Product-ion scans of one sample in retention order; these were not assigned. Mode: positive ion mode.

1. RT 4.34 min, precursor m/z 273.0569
* 118.0436 13
* 186.0455 13
* 196.0401 11
* 200.0727 11
* 202.9240 10
* 203.0892 11
* 212.2164 15
* 213.9226 13
* 229.0726 13
* 231.0818 13
* 242.0455 29
* 248.9044 17
* 249.0714 12
* 254.9236 11
* 257.0656 100
* 257.1771 9
* 258.0444 29
* 258.0734 23
* 260.0602 11
* 271.1514 14
* 271.3104 16
* 273.0565 70

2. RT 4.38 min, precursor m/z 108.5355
* 87.0042 100
* 93.0205 32
* 96.0096 49

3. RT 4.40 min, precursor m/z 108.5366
* 77.9986 58
* 87.0012 89
* 96.0096 100
* 98.0147 44

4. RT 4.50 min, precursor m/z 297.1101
* 105.0319 6
* 147.0035 5
* 161.1209 3
* 163.0346 10
* 186.8709 9
* 195.1012 3
* 222.9328 8
* 223.0921 10
* 229.1350 9
* 237.9779 4
* 248.9975 3
* 251.0738 5
* 257.2455 6
* 261.1147 5
* 261.2102 6
* 269.0747 7
* 277.2209 9
* 295.0714 5
* 297.1097 100

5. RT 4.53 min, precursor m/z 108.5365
* 87.0043 73
* 95.0316 97
* 96.0100 54
* 98.0098 78
* 99.0148 81
* 107.0210 100

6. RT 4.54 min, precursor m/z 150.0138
* 95.0476 28
* 105.0296 51
* 144.9833 19
* 150.0160 100

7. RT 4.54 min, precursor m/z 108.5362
* 86.0051 31
* 86.1064 18
* 96.0087 100

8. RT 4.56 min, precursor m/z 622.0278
* 115.0575 2
* 125.8688 2
* 150.1899 2
* 267.9384 5
* 268.9212 3
* 272.9471 2
* 305.1264 2
* 309.9490 3
* 331.9499 2
* 333.9627 4
* 351.9651 2
* 388.0840 2
* 393.9695 4
* 408.9908 2
* 411.9698 3
* 413.9772 5
* 475.9955 4
* 540.0016 11
* 551.2594 4
* 584.9066 2
* 608.9490 2
* 622.0305 100

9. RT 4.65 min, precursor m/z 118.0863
* 113.9264 6
* 118.0860 100

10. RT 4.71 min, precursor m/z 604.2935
* 123.1157 3
* 145.1001 3
* 159.0075 16
* 168.0970 3
* 185.1288 3
* 186.9236 3
* 220.0648 3
* 230.0839 3
* 232.0878 3
* 245.1249 3
* 278.9254 2
* 314.0836 2
* 314.1143 2
* 331.1689 2
* 349.0636 3
* 358.9228 3
* 379.1917 13
* 540.2649 3
* 543.0256 4
* 574.2886 5
* 601.1358 3
* 604.2904 100

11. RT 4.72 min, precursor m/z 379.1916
* 95.0096 14
* 107.0893 4
* 159.0080 100
* 160.0122 12
* 161.0076 4
* 229.0898 3
* 237.0635 2
* 256.0419 2
* 261.0659 2
* 266.0740 4
* 349.9126 2
* 379.1898 35

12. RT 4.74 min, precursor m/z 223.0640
* 80.9492 8
* 105.0312 18
* 135.1157 25
* 149.1332 30
* 153.0932 14
* 160.9641 14
* 181.0130 15
* 196.9578 8
* 200.0009 14
* 200.9771 21
* 202.0353 18
* 204.0863 17
* 205.1955 50
* 206.2060 29
* 208.0341 15
* 209.0029 24
* 217.0746 8
* 223.0602 100

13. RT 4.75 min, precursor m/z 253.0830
* 89.0578 7
* 100.1101 12
* 126.1005 11
* 132.9006 6
* 171.1175 8
* 180.0124 16
* 187.0438 10
* 192.1475 6
* 193.1072 7
* 211.9099 10
* 231.0433 10
* 232.0266 13
* 253.0807 100

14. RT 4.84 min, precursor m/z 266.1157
* 141.1283 11
* 143.0710 9
* 154.9405 7
* 173.1321 12
* 211.1404 8
* 224.1084 10
* 236.0355 5
* 236.0733 11
* 243.0710 11
* 245.0525 7
* 261.2552 10
* 264.2498 11
* 266.1195 100

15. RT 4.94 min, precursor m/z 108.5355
* 86.9993 25
* 95.0117 8
* 96.0098 7
* 97.5146 18
* 98.5119 100

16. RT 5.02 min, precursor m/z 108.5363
* 96.0073 15
* 96.1392 6
* 96.4578 10
* 96.7034 5
* 97.5146 27
* 98.5120 100

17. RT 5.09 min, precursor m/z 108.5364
* 77.0017 16
* 86.0060 12
* 87.0029 100
* 96.0086 13
* 99.9423 16

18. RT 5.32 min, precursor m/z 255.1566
* 112.0807 16
* 129.0611 9
* 149.0366 22
* 153.0369 16
* 154.0695 9
* 160.9578 9
* 162.0440 13
* 164.9136 14
* 171.0488 12
* 182.0819 23
* 195.0195 10
* 204.0272 12
* 207.0116 13
* 217.0570 23
* 218.0417 9
* 230.9810 8
* 231.0430 17
* 231.0862 12
* 231.1557 12
* 234.9534 8
* 239.1557 10
* 255.1580 100

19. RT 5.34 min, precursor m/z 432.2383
* 103.0558 5
* 105.0681 98
* 121.0635 23
* 129.0583 8
* 137.0561 5
* 146.0518 5
* 155.0117 5
* 267.1226 22
* 268.1141 7
* 271.9961 6
* 273.0505 5
* 281.1025 12
* 285.0811 5
* 332.8636 6
* 340.2834 5
* 369.1707 8
* 387.1402 8
* 387.1790 100
* 388.1515 5
* 388.1978 4
* 389.1850 8
* 432.2383 66

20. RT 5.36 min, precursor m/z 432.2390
* 87.0473 7
* 91.0387 9
* 105.0690 93
* 106.0746 10
* 119.0466 7
* 121.0659 46
* 127.0395 9
* 173.0617 8
* 218.0321 9
* 235.1764 7
* 267.1295 11
* 331.2224 7
* 349.0558 7
* 355.7099 8
* 369.1767 9
* 387.1774 100
* 387.2337 7
* 388.1866 12
* 409.7368 11
* 414.1674 7
* 429.1548 7
* 432.2416 35

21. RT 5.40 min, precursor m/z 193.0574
* 115.0213 18
* 128.9486 11
* 135.0280 12
* 135.1106 11
* 139.0511 15
* 144.9820 14
* 147.0242 9
* 152.0830 13
* 161.0273 12
* 168.0384 15
* 169.0652 10
* 170.0408 100
* 170.9812 18
* 172.0084 6
* 172.0655 7
* 172.9465 9
* 174.9919 13
* 175.0738 6
* 179.0416 6
* 183.0818 11
* 183.8432 7
* 184.0514 11

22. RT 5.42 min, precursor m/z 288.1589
* 151.0059 4
* 170.0423 5
* 175.0400 7
* 189.0007 4
* 190.8071 3
* 213.0544 4
* 214.0645 4
* 229.0862 61
* 230.0940 4
* 248.0608 10
* 251.2052 5
* 255.0351 3
* 257.0639 28
* 257.2939 7
* 266.0701 80
* 266.2413 3
* 266.2952 4
* 266.9886 3
* 273.0609 6
* 275.0757 100
* 277.7544 3
* 285.0428 3

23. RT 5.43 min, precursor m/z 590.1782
* 121.0275 8
* 175.0388 4
* 187.0384 3
* 211.0755 5
* 229.0869 17
* 248.0616 5
* 257.0641 22
* 266.0709 50
* 267.0734 4
* 275.0747 22
* 285.0411 8
* 303.0542 19
* 321.0639 7
* 362.0991 16
* 365.1092 13
* 371.1046 67
* 372.1088 8
* 380.1104 23
* 476.1382 100
* 477.1421 16
* 478.6511 8
* 479.1506 6

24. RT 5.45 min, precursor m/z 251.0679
* 113.0573 2
* 120.0424 2
* 131.0825 1
* 131.1025 4
* 143.1066 6
* 150.1273 1
* 190.0850 1
* 193.0397 1
* 193.1248 1
* 231.8042 1
* 233.1733 2
* 251.0676 100

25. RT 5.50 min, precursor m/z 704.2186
* 211.0805 3
* 248.0621 7
* 251.0679 100
* 252.0707 14
* 257.0641 11
* 266.0728 22
* 269.0778 30
* 275.0786 10
* 285.0427 8
* 303.0512 5
* 362.0984 6
* 371.1079 37
* 372.1076 5
* 380.1158 20
* 476.0888 3
* 476.1391 68
* 476.3723 3
* 477.1458 22
* 479.1471 20
* 480.1614 6
* 485.1431 5
* 497.1466 4

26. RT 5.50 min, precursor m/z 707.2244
* 229.0889 7
* 251.0296 3
* 251.0685 100
* 252.0730 13
* 257.0651 5
* 266.0702 4
* 269.0768 26
* 270.0833 5
* 275.0783 6
* 292.0944 3
* 362.1002 5
* 371.1065 15
* 380.1046 4
* 476.1396 17
* 476.6505 5
* 477.1467 3
* 479.0617 2
* 479.1467 17
* 480.1505 6

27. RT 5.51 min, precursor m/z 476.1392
* 175.0389 6
* 187.0379 2
* 229.0857 46
* 230.0904 8
* 246.1121 2
* 251.0677 100
* 252.0718 11
* 266.0714 8
* 269.0786 30
* 270.0788 3
* 275.0749 4
* 303.0536 3
* 371.1038 10

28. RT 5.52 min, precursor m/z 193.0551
* 117.9994 11
* 126.1583 20
* 132.0148 11
* 133.0291 12
* 135.0008 11
* 135.0429 9
* 135.1144 13
* 147.0399 19
* 150.8172 17
* 151.9521 9
* 155.0839 13
* 161.0348 61
* 170.0369 44
* 171.0106 10
* 171.0463 13
* 172.0244 15
* 175.1063 16
* 178.0266 100
* 179.0445 26
* 182.0578 18
* 184.0542 17
* 188.9699 10

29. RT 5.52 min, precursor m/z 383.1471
* 156.0889 4
* 159.0824 4
* 213.0574 9
* 221.0111 7
* 229.0883 16
* 231.0914 8
* 231.9870 8
* 252.0757 6
* 257.0618 5
* 266.0707 15
* 275.0810 13
* 303.0513 6
* 311.0346 5
* 333.1712 5
* 337.8397 5
* 366.1491 5
* 371.1035 26
* 372.1152 5
* 380.1096 9
* 381.1188 10
* 381.2702 5
* 383.1463 100

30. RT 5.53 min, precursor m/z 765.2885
* 149.0569 4
* 151.0378 4
* 180.0978 4
* 252.0667 4
* 263.1423 5
* 325.1814 4
* 348.0963 4
* 385.2022 5
* 397.2373 3
* 456.1905 3
* 493.2232 5
* 517.2275 3
* 537.1360 4
* 537.2103 100
* 538.1322 4
* 538.2144 26
* 539.2209 12
* 553.8540 4
* 555.2153 5
* 578.2283 5
* 649.5657 4
* 713.6868 4

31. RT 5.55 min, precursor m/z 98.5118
* 87.0060 25
* 88.0038 28
* 90.9497 14
* 96.0098 100

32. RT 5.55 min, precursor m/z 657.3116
* 135.0089 2
* 140.0678 2
* 169.0827 2
* 187.1024 3
* 227.0901 3
* 227.1258 1
* 245.1329 4
* 267.1179 2
* 271.9507 2
* 310.0421 2
* 357.0564 2
* 370.0338 2
* 380.8573 2
* 413.1787 24
* 453.2123 6
* 454.2119 4
* 533.2961 2
* 541.2855 2
* 543.1422 2
* 544.1284 2
* 598.8132 2
* 657.3082 100

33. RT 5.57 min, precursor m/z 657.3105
* 202.0367 2
* 245.1393 3
* 259.0850 2
* 267.1201 3
* 288.0935 2
* 316.0487 2
* 338.6507 3
* 371.1102 2
* 392.9044 3
* 413.1098 2
* 413.1406 5
* 413.1771 13
* 413.2382 2
* 414.1774 9
* 432.2419 2
* 448.5327 3
* 453.2055 11
* 454.1989 4
* 511.0320 2
* 542.8888 2
* 629.8741 3
* 657.3094 100

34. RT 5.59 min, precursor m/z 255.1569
* 84.9598 3
* 128.1531 4
* 165.0453 5
* 191.9403 4
* 193.1955 5
* 194.0432 4
* 201.0725 6
* 211.9453 5
* 241.0761 5
* 244.9675 3
* 255.1577 100

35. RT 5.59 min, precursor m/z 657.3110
* 141.0925 3
* 187.0968 5
* 227.0979 4
* 241.9764 2
* 245.1134 2
* 245.1363 8
* 259.0377 2
* 267.1198 5
* 413.1323 3
* 413.1775 16
* 414.1825 4
* 430.1197 2
* 431.2231 4
* 453.2124 10
* 454.2170 3
* 539.6665 2
* 567.2653 2
* 596.7602 2
* 613.9138 3
* 619.3284 2
* 627.0399 2
* 657.3094 100

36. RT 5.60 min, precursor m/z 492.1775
* 107.0327 6
* 251.0705 14
* 252.0758 11
* 255.1588 5
* 258.0789 6
* 264.0147 5
* 264.0974 100
* 265.1053 8
* 282.1028 15
* 286.0620 5
* 288.9055 6
* 305.1102 5
* 323.0571 5
* 342.1760 5
* 373.1663 7
* 445.2260 9
* 446.2393 12
* 447.0075 5
* 468.9064 6
* 489.1649 10
* 489.2232 53
* 490.2244 35

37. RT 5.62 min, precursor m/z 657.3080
* 105.0281 2
* 169.0848 3
* 187.0935 4
* 227.0867 5
* 232.1252 6
* 242.9476 2
* 245.1322 2
* 267.1190 2
* 282.1104 2
* 337.1082 2
* 413.1754 20
* 414.1828 6
* 418.2136 2
* 445.2312 3
* 453.2058 6
* 489.1789 2
* 489.2311 4
* 520.2006 2
* 528.1924 2
* 615.9047 2
* 654.3578 2
* 657.3079 100

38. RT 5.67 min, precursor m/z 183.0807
* 95.0852 14
* 97.9921 13
* 101.9497 13
* 105.0307 54
* 106.0405 14
* 109.0891 11
* 113.9614 8
* 132.0124 9
* 141.9558 9
* 142.9547 11
* 143.0843 12
* 156.0023 13
* 156.0418 15
* 158.9699 12
* 159.9673 100
* 161.0342 11
* 162.9003 19
* 177.9535 15
* 179.0461 21
* 179.9866 13
* 181.0488 11
* 183.0822 89

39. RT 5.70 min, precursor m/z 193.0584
* 133.0900 17
* 134.9847 20
* 135.0437 61
* 147.0260 26
* 150.0484 13
* 161.0363 100
* 161.1393 11
* 170.0409 55
* 170.9600 18
* 170.9848 16
* 172.0222 10
* 173.0433 24
* 184.0515 30
* 185.9695 28

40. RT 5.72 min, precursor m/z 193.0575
* 81.0689 14
* 105.9614 34
* 108.0537 29
* 133.0629 20
* 133.0834 14
* 135.0423 100
* 136.0510 27
* 147.0555 24
* 153.1199 16
* 156.0435 24
* 160.9867 26
* 163.0308 29
* 169.0374 38
* 170.0400 50
* 174.0843 33
* 175.0326 16
* 177.1657 17
* 187.9967 23
* 188.9991 26
* 193.0589 27

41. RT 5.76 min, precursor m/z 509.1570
* 162.1377 2
* 189.1631 2
* 251.0681 23
* 260.1017 3
* 269.0435 2
* 269.0733 6
* 271.0782 3
* 280.0963 2
* 281.0783 100
* 282.0515 4
* 282.0870 6
* 282.1394 3
* 283.0808 2
* 299.0880 26
* 300.0941 5
* 314.8990 2
* 329.1153 3
* 401.1309 5
* 410.1253 5
* 410.9276 3
* 417.1175 2
* 468.0338 3

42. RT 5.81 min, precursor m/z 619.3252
* 158.9678 6
* 203.0646 11
* 245.1037 7
* 247.9288 11
* 248.2338 8
* 259.1646 7
* 281.0746 14
* 282.0602 6
* 299.0855 10
* 337.0754 6
* 337.1050 18
* 338.1074 8
* 354.1199 8
* 361.2343 100
* 362.0500 6
* 362.2419 11
* 379.2500 7
* 415.9680 8
* 460.0899 8
* 494.0021 8
* 558.0243 9
* 616.4600 14

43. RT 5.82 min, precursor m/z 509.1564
* 130.0399 9
* 132.9258 11
* 166.0462 10
* 170.0752 9
* 220.9349 9
* 228.9957 9
* 231.0806 10
* 249.0998 35
* 249.1871 12
* 252.0240 12
* 253.0799 11
* 267.0582 11
* 269.0797 10
* 281.0771 100
* 299.0885 35
* 300.0890 14
* 310.9545 12
* 317.9043 9
* 340.1574 9
* 426.9535 9
* 506.0654 14
* 507.1872 9

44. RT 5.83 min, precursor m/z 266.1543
* 90.9704 12
* 131.0813 14
* 167.0753 12
* 168.0835 12
* 169.0904 14
* 180.0824 45
* 181.0872 80
* 182.0951 16
* 183.1031 12
* 190.0571 24
* 193.0833 12
* 194.0990 37
* 196.1103 100
* 197.1105 29
* 208.1083 18
* 224.0994 16
* 239.1662 16
* 242.9538 17
* 244.9651 24
* 251.0621 13
* 252.1434 16
* 258.0310 20

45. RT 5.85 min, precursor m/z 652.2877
* 196.1109 12
* 229.0648 11
* 232.9271 15
* 252.9971 12
* 267.0592 12
* 271.2359 14
* 304.9472 11
* 313.7921 13
* 316.8565 12
* 337.0672 24
* 337.1032 52
* 337.1556 12
* 364.1073 11
* 369.1308 100
* 370.1357 13
* 405.1032 15
* 426.2282 11
* 477.2276 14
* 582.2651 11
* 641.5391 14
* 644.7282 11
* 647.5482 13

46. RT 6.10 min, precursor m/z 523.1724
* 265.0832 100
* 266.0870 14
* 281.0784 17
* 282.0824 2
* 299.0898 6

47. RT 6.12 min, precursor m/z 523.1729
* 265.0832 100
* 266.0895 12
* 267.0827 3
* 281.0785 24
* 283.0919 3
* 299.0863 4

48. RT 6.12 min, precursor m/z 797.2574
* 281.0790 100
* 282.0828 16
* 283.0832 3
* 299.0889 32
* 300.0953 5
* 539.1688 24
* 540.1714 10
* 541.1762 2

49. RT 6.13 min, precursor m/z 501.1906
* 175.0411 4
* 189.0338 4
* 189.0559 7
* 202.0846 3
* 205.0512 8
* 215.0689 4
* 217.0495 6
* 229.0454 3
* 243.1006 24
* 244.0606 6
* 244.1093 4
* 245.0682 3
* 259.0508 3
* 259.0971 100
* 259.1664 3
* 260.0981 15
* 261.1768 4
* 272.0531 17
* 273.0601 12
* 274.0658 10
* 391.1171 3
* 471.0198 3

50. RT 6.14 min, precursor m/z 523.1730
* 244.0606 2
* 265.0835 100
* 266.0880 14
* 267.0913 4
* 281.0793 16
* 282.0807 4
* 299.0886 3
* 498.4906 3
* 507.5045 3

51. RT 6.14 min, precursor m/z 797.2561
* 156.9894 8
* 194.0924 5
* 243.0271 7
* 248.8733 7
* 281.0788 100
* 282.0453 9
* 282.0912 9
* 285.1084 7
* 299.0888 45
* 300.0766 12
* 302.9353 6
* 347.0376 6
* 376.1066 6
* 454.8619 6
* 483.7326 6
* 504.8769 7
* 539.1708 33
* 540.1267 11
* 540.1892 6
* 619.8470 6
* 656.2386 7
* 754.9022 8

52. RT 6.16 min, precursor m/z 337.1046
* 97.1001 3
* 119.0853 3
* 139.0796 2
* 217.1601 2
* 229.0466 3
* 234.0826 3
* 242.9603 3
* 259.0930 3
* 260.0917 3
* 263.1285 3
* 265.1339 3
* 266.9013 2
* 281.8695 4
* 292.9176 2
* 293.0640 2
* 295.1320 4
* 317.0507 2
* 317.8933 2
* 325.0934 5
* 331.1470 3
* 335.2186 3
* 337.1058 100

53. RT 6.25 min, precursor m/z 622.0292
* 129.0706 3
* 201.1694 4
* 212.9123 4
* 227.9242 4
* 239.9436 3
* 254.9280 3
* 267.9404 3
* 289.9512 4
* 290.9299 5
* 296.9617 3
* 311.9473 3
* 319.0946 3
* 333.9528 4
* 393.9792 3
* 396.9681 3
* 416.0945 3
* 424.1870 3
* 437.1438 3
* 475.9803 3
* 477.9820 6
* 540.0046 11
* 622.0295 100

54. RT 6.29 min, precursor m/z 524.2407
* 265.0915 2
* 267.0994 12
* 268.1086 3
* 280.1309 100
* 281.1343 13
* 282.1477 3
* 298.1379 2

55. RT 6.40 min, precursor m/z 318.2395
* 109.0557 12
* 150.0629 12
* 167.0066 10
* 179.2176 8
* 203.0581 5
* 227.0690 10
* 234.8732 5
* 248.9656 7
* 254.8434 7
* 259.1118 8
* 266.9109 7
* 269.0057 5
* 274.9697 8
* 297.3300 8
* 298.0550 6
* 299.0843 7
* 302.0296 9
* 311.1264 8
* 316.2224 7
* 318.2392 100

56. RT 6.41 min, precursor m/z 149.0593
* 87.0440 11
* 105.0296 5
* 107.0893 7
* 118.0320 12
* 132.0023 10
* 133.0805 11
* 146.0283 6
* 149.0591 100

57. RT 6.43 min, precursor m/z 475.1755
* 117.9988 11
* 121.0237 8
* 149.0108 8
* 157.0584 8
* 173.0897 10
* 175.0358 35
* 184.9656 8
* 189.0168 11
* 203.0703 100
* 204.0745 16
* 231.1048 16
* 235.0768 10
* 245.0815 40
* 247.9203 9
* 251.0721 21
* 261.2258 8
* 318.1557 10
* 385.1699 9
* 409.1508 12
* 410.2149 10
* 435.3450 12
* 475.1811 11

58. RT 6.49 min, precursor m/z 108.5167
* 86.0072 33
* 87.0048 65
* 88.0225 27
* 94.0118 35
* 96.0108 100

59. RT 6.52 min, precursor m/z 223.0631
* 84.9579 11
* 121.1021 10
* 155.9744 8
* 159.9667 9
* 181.9205 12
* 190.9985 13
* 198.0548 10
* 199.9391 6
* 207.0305 17
* 223.0659 100

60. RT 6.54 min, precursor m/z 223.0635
* 131.9730 10
* 149.0212 15
* 159.9690 7
* 179.1748 12
* 181.9849 17
* 190.0219 23
* 190.0883 11
* 197.9739 14
* 198.9532 10
* 199.9849 13
* 205.0339 20
* 207.0322 13
* 208.0359 9
* 209.0125 15
* 213.0100 11
* 223.0644 100

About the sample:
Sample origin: Citrus sinensis
Instrument: maXis 4G
Preparation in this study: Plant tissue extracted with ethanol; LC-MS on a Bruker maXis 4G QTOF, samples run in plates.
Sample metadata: genotype: rootstock: 897 (Cleo x Flying Dragon Trifoliate); material: Roots; strain: Ruby Red; hlb disease rating: 1; health: Non-Survivor
Dataset: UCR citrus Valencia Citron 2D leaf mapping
